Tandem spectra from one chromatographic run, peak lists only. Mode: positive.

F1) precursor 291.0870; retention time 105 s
[123.043, 45]
[124.048, 6]
[139.038, 100]
[140.043, 5]
[147.043, 31]
[148.048, 7]
[161.058, 20]
[165.052, 9]
[179.072, 10]
[207.065, 10]

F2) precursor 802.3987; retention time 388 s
[140.069, 16]
[152.070, 21]
[337.274, 73]
[338.276, 27]
[538.295, 16]
[556.305, 100]
[557.304, 38]
[558.310, 9]
[586.312, 21]
[604.323, 9]

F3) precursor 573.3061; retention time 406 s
[98.982, 2]
[109.029, 3]
[155.010, 15]
[173.022, 4]
[239.235, 3]
[313.275, 100]
[314.277, 19]
[315.280, 3]
[317.068, 2]
[335.073, 3]

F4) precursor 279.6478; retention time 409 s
[104.107, 41]
[124.999, 30]
[136.930, 21]
[154.943, 26]
[172.954, 20]
[180.959, 18]
[184.074, 100]
[190.963, 19]
[198.968, 27]
[216.977, 31]

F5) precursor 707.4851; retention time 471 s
[184.073, 12]
[365.105, 6]
[644.015, 5]
[707.493, 100]

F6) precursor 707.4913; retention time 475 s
[184.075, 4]
[365.110, 3]
[707.490, 100]

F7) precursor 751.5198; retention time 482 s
[751.393, 3]
[751.517, 100]

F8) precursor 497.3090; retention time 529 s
[185.041, 4]
[313.275, 15]
[314.285, 4]
[385.296, 5]
[497.309, 100]

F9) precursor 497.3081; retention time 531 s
[185.042, 7]
[313.275, 14]
[314.273, 4]
[497.309, 100]

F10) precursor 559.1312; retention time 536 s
[223.065, 8]
[225.076, 4]
[227.042, 5]
[285.008, 5]
[287.010, 4]
[299.061, 4]
[300.058, 6]
[301.058, 5]
[357.067, 15]
[559.133, 100]

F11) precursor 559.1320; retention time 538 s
[223.065, 11]
[224.066, 7]
[225.041, 7]
[227.040, 7]
[285.013, 4]
[287.008, 6]
[301.057, 8]
[355.068, 8]
[357.068, 16]
[559.131, 100]

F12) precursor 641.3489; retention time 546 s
[257.064, 23]
[283.260, 7]
[311.298, 9]
[329.082, 20]
[365.103, 5]
[480.296, 5]
[551.319, 11]
[641.349, 100]

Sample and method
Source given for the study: food metagenome
Instrument: maXis
Preparation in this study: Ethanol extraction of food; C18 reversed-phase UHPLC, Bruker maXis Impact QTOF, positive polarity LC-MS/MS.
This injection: material: Baby_Ruth; method: C18 RP-UHPLC, positive mode, maXis Impact; extract: ethanol
Dataset: GFOP - Food - Plate23 candy complex
Repository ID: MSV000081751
